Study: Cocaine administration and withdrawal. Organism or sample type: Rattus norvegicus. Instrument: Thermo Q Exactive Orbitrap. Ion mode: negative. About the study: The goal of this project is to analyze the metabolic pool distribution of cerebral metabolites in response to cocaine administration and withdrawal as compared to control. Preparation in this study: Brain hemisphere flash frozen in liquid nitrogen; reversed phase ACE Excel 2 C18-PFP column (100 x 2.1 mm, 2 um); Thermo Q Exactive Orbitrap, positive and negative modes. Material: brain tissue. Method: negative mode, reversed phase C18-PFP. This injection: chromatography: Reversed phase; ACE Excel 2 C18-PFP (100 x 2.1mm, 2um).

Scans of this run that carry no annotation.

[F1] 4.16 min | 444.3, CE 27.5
peak_mz	RA [%]
128.0	33.5
146.0	26.6
271.1	21.9
272.2	4.2
314.4	23.0
315.2	56.2
316.2	11.8
354.3	7.7
382.2	5.3
400.3	42.7
401.5	13.0
426.2	100.0
427.2	18.0

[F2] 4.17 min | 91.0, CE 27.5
peak_mz	RA [%]
58.9	3.1
70.9	6.4
88.9	2.4
91.0	100.0

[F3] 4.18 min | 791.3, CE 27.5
peak_mz	RA [%]
766.7	100.0
776.8	48.6

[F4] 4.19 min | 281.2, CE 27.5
peak_mz	RA [%]
113.0	32.5
131.0	25.8
131.9	4.3
141.1	5.2
150.8	4.0
162.3	6.4
167.3	5.9
179.0	4.8
206.0	26.8
207.3	5.0
219.1	12.3
224.0	15.0
236.4	35.1
237.2	100.0
238.1	16.2
239.1	5.3
259.0	8.4
259.9	7.0
263.0	50.9
263.8	13.4
266.1	4.4

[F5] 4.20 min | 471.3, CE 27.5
peak_mz	RA [%]
321.2	5.1
339.4	11.4
352.3	41.3
353.4	9.1
356.3	23.5
357.3	10.2
383.5	4.9
396.3	100.0
397.3	21.9
409.3	43.8
410.3	14.3
414.3	7.2
427.3	47.0
428.4	18.9
453.3	43.2
454.3	14.4

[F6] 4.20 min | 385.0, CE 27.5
peak_mz	RA [%]
305.1	100.0
306.0	18.7

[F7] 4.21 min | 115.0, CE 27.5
peak_mz	RA [%]
70.9	7.6
97.1	1.4
115.0	100.0

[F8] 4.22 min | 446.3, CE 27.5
peak_mz	RA [%]
128.0	23.9
146.0	8.7
255.3	4.2
273.2	25.5
274.1	6.9
317.3	13.4
401.2	4.7
402.3	43.2
403.4	10.0
427.1	9.5
428.2	100.0
429.2	29.1

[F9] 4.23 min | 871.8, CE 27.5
peak_mz	RA [%]
733.6	17.8
743.8	9.9
772.1	66.1
776.0	9.9
777.9	6.4
782.0	36.5
788.0	28.0
788.8	5.8
791.9	9.6
798.0	29.6
807.2	14.1
817.4	8.6
820.7	6.7
827.8	5.6
836.1	17.5
844.9	14.5
845.7	29.2
846.5	15.8
849.6	26.5
850.8	14.8
851.9	100.0
852.7	17.5
853.4	9.5
854.7	7.0
855.6	72.6
856.3	37.0
859.8	5.1
861.7	90.3

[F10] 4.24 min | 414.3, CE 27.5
peak_mz	RA [%]
277.1	8.2
321.3	19.5
334.2	4.2
339.2	70.4
340.3	13.9
352.3	50.3
353.4	14.5
355.1	5.9
357.2	9.9
370.3	40.8
371.2	10.4
396.3	100.0
397.3	26.2

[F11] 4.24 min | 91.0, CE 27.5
peak_mz	RA [%]
58.9	3.9
71.0	8.3
88.9	2.9
90.9	100.0

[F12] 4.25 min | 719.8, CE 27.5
peak_mz	RA [%]
675.6	10.0
676.2	16.8
690.7	100.0
705.3	56.3

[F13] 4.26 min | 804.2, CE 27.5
peak_mz	RA [%]
724.8	4.8
735.2	11.2
739.1	5.6
744.8	5.0
759.5	4.3
763.4	42.2
772.9	7.8
773.6	52.1
777.3	4.7
778.1	4.5
779.4	45.9
780.1	34.7
783.1	16.0
783.9	44.2
784.7	6.3
787.9	22.5
789.5	100.0
794.1	49.4

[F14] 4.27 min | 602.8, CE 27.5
peak_mz	RA [%]
591.8	100.0

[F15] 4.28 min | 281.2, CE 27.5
peak_mz	RA [%]
263.0	100.0

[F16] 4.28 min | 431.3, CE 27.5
peak_mz	RA [%]
159.9	100.0
161.1	10.9
162.0	4.5
244.0	5.0
287.5	5.7
288.1	16.2
304.2	28.9
305.1	4.3
325.0	4.6
355.5	4.2
370.5	4.3
372.3	4.0
386.5	4.2
387.3	14.3
388.2	8.8
412.6	6.0
413.3	10.3
414.2	4.3
421.7	11.0

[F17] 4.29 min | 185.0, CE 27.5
peak_mz	RA [%]
89.0	29.0
90.0	4.7
97.0	8.7
114.9	9.1
122.9	8.8
139.0	6.4
140.0	15.0
141.1	37.4
152.9	9.5
166.9	100.0
185.1	21.4

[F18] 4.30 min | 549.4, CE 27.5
peak_mz	RA [%]
415.2	4.1
463.4	100.0
464.4	23.2
487.4	76.0
488.4	16.2
531.4	51.5
532.5	17.0

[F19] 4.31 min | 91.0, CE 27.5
peak_mz	RA [%]
59.0	3.8
70.9	7.7
88.9	2.3
91.0	100.0

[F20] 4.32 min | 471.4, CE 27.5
peak_mz	RA [%]
352.4	24.0
353.6	5.2
356.3	15.3
357.3	6.3
381.5	5.3
396.3	100.0
397.4	22.1
409.4	40.1
410.3	11.6
414.3	5.1
427.4	41.1
428.4	4.1
452.6	16.8
453.4	48.0
454.3	10.0

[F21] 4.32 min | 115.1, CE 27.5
peak_mz	RA [%]
70.9	8.3
114.9	100.0

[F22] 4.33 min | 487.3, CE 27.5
peak_mz	RA [%]
242.1	7.7
286.1	6.8
289.3	6.8
302.2	7.0
339.2	8.0
345.2	33.3
361.2	100.0
362.3	13.0
368.0	8.5
383.3	46.7
385.5	12.5
387.1	18.8
389.6	14.5
395.5	10.2
400.8	9.5
402.3	6.4
411.9	13.8
416.3	11.1
437.4	8.9
440.1	9.1
442.0	10.2
443.1	38.5
444.3	7.7
449.4	7.1
456.4	6.3
468.2	40.2
469.1	28.0
470.1	29.7

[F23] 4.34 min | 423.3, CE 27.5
peak_mz	RA [%]
154.1	53.8
167.1	14.3
270.7	18.6
279.3	7.7
317.2	8.9
326.5	7.6
335.1	12.7
335.8	17.3
344.1	8.7
350.6	18.6
360.0	17.0
361.2	8.0
365.0	7.8
376.7	10.3
378.0	84.5
378.9	85.3
380.2	19.5
382.9	8.1
388.3	22.6
390.1	22.4
391.2	10.1
393.0	8.7
400.5	21.6
404.2	19.0
405.4	100.0
406.3	65.0
407.3	21.8
410.0	8.4

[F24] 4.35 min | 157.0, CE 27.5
peak_mz	RA [%]
83.1	0.7
98.1	0.9
101.1	0.7
102.0	0.7
113.1	7.0
117.1	0.6
138.1	1.4
139.1	5.0
157.0	100.0

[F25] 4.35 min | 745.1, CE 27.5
peak_mz	RA [%]
699.6	6.5
703.4	5.3
734.9	100.0
735.6	39.6

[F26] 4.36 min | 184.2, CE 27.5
peak_mz	RA [%]
57.1	5.3
69.0	12.1
73.1	4.7
89.0	49.0
91.9	5.9
92.8	6.6
93.8	5.8
97.0	7.0
101.1	11.0
109.0	29.8
115.1	4.8
117.6	7.1
122.9	13.0
125.0	18.9
126.2	7.0
137.1	8.2
139.0	92.8
140.2	19.7
141.2	43.9
142.9	6.4
150.8	4.5
152.7	14.5
154.9	10.0
165.2	100.0
166.2	36.5
167.2	24.3

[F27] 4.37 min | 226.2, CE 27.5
peak_mz	RA [%]
166.9	5.1
183.4	5.8
184.1	100.0
185.1	12.2

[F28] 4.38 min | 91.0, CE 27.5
peak_mz	RA [%]
59.0	4.2
70.9	4.6
88.9	4.5
91.0	100.0

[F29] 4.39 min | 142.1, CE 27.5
peak_mz	RA [%]
71.0	3.2
75.0	1.1
82.9	1.6
85.0	0.8
95.0	1.2
97.0	3.1
99.0	3.2
101.0	9.3
102.9	1.9
108.9	0.6
111.0	2.5
113.0	4.5
114.1	1.1
122.9	3.6
123.8	1.8
124.9	2.0
127.0	2.5
133.2	0.8
142.0	100.0

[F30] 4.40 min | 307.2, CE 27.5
peak_mz	RA [%]
259.1	100.0
260.2	17.6
261.2	95.6
262.2	19.4
263.0	9.4
279.1	6.9
289.2	6.0

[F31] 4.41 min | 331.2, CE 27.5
peak_mz	RA [%]
162.0	44.7
163.0	5.1
189.1	5.4
243.2	26.0
253.1	4.9
269.2	59.2
270.1	12.1
287.2	100.0
288.2	17.6
312.7	7.2
313.3	26.0
314.2	7.2

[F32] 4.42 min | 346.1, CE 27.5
peak_mz	RA [%]
266.1	100.0
267.2	16.6

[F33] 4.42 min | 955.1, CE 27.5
peak_mz	RA [%]
922.6	5.7
925.2	5.4
928.8	17.2
931.8	27.1
933.8	12.9
937.1	14.6
937.9	100.0
940.0	10.0
940.9	6.3

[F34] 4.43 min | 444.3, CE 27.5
peak_mz	RA [%]
128.0	50.8
129.0	4.1
146.1	58.7
225.0	17.7
253.1	5.7
271.1	19.5
277.3	7.0
314.3	30.7
315.2	79.9
316.2	16.2
329.2	4.1
349.1	10.8
368.0	4.1
382.3	8.2
383.4	4.4
385.2	5.3
399.2	6.9
400.2	84.9
401.3	21.9
425.1	13.5
426.2	100.0
427.2	32.1

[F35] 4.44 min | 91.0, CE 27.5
peak_mz	RA [%]
59.0	3.7
70.9	8.4
89.0	3.7
91.0	100.0

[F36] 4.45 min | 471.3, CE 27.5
peak_mz	RA [%]
153.8	15.2
286.1	18.2
309.3	10.7
317.0	10.7
333.5	9.5
341.5	22.9
351.9	14.7
365.3	8.6
382.6	12.8
383.4	12.1
384.2	10.9
390.2	9.3
395.3	9.6
397.3	21.7
399.3	9.1
409.1	9.0
413.0	9.2
426.4	38.8
427.2	39.9
428.3	16.3
438.3	23.0
439.4	16.7
441.2	9.7
451.4	12.4
452.4	49.6
453.2	100.0
454.2	77.0
471.3	16.2

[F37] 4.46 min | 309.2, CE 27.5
peak_mz	RA [%]
247.1	100.0
248.2	16.7
265.1	4.7
291.2	56.8
292.3	9.0

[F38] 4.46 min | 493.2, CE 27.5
peak_mz	RA [%]
372.9	8.0
373.6	9.4
430.5	4.1
449.1	5.3
469.9	4.1
473.9	5.0
475.3	100.0
476.3	31.0

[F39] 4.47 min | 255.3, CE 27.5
peak_mz	RA [%]
112.9	4.7
121.1	9.3
127.3	6.0
129.0	4.3
153.1	4.2
183.1	10.9
192.2	11.2
193.1	7.4
195.2	8.8
207.9	4.9
210.3	36.8
211.2	100.0
212.1	37.3
226.2	8.9
236.0	9.6
237.0	38.2
238.2	12.8
255.3	25.3

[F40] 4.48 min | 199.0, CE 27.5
peak_mz	RA [%]
99.0	39.8
111.1	7.4
137.0	20.0
153.1	30.0
154.2	15.1
155.0	51.8
157.1	5.4
166.1	6.2
167.0	30.4
171.3	4.5
181.0	100.0
199.2	45.5

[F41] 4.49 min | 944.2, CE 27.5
peak_mz	RA [%]
618.4	25.2
619.6	26.6
620.4	100.0
621.4	37.7
622.4	4.7
638.4	4.7
739.4	14.8
740.4	5.1
761.3	33.3
763.0	7.7
811.2	4.3
838.4	12.1
839.1	7.4
849.6	4.9
851.4	12.5
852.5	9.2
868.5	5.1
870.8	45.7
871.5	8.1
882.2	4.8
907.6	17.0
908.7	5.4
912.1	6.0
912.9	8.0
926.0	5.5
934.8	4.5

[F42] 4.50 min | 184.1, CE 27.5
peak_mz	RA [%]
56.8	5.1
88.9	28.0
92.9	6.7
97.0	10.6
100.9	23.6
109.0	29.6
110.0	5.3
111.0	4.6
113.0	5.9
119.2	5.1
123.0	8.4
125.1	11.5
137.0	5.0
137.9	4.5
139.0	100.0
140.1	26.6
141.0	28.1
152.3	4.3
153.1	5.4
155.3	4.2
165.0	76.2
166.0	7.4
167.2	21.0
184.0	25.9

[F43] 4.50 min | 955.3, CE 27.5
peak_mz	RA [%]
642.3	7.5
922.9	5.0
928.6	27.9
930.8	6.0
931.7	9.9
934.0	13.7
937.4	100.0
938.3	22.2
940.2	16.0

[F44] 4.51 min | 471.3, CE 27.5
peak_mz	RA [%]
426.7	7.7
439.2	7.3
449.6	4.0
452.0	6.6
453.3	100.0
454.4	19.0

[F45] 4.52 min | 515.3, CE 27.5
peak_mz	RA [%]
411.3	27.4
412.4	9.0
497.2	100.0
498.3	30.9

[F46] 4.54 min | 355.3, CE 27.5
peak_mz	RA [%]
163.1	5.9
189.1	7.8
191.2	10.7
199.2	5.8
205.0	6.0
213.1	7.7
217.3	8.3
227.2	8.3
229.1	12.7
231.1	9.0
269.0	14.9
277.1	18.1
280.2	5.6
281.3	23.1
283.2	13.1
284.2	6.2
293.2	5.5
305.2	27.6
307.1	79.8
308.3	11.8
309.2	62.3
310.2	24.2
311.2	100.0
312.3	22.4
336.6	15.0
337.3	56.2
338.3	14.2
353.3	6.4

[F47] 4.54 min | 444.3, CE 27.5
peak_mz	RA [%]
128.0	31.2
128.9	4.1
145.9	57.1
146.9	4.8
181.1	12.1
225.0	11.9
271.3	22.9
272.3	4.1
314.3	27.0
315.3	29.0
371.4	4.9
382.2	12.5
383.3	4.2
399.7	31.0
400.3	69.6
401.4	33.1
421.0	5.6
425.5	25.1
426.3	100.0
427.2	24.5

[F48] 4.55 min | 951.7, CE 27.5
peak_mz	RA [%]
930.1	100.0

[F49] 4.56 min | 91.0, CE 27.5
peak_mz	RA [%]
59.0	2.5
71.0	6.3
88.9	3.4
90.9	100.0

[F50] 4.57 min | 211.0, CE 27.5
peak_mz	RA [%]
148.1	9.3
154.0	100.0
167.2	54.4

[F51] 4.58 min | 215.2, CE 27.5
peak_mz	RA [%]
85.0	5.5
113.1	10.5
169.1	100.0
170.1	10.7
171.1	4.8
179.1	8.1
195.2	8.6
197.1	16.7
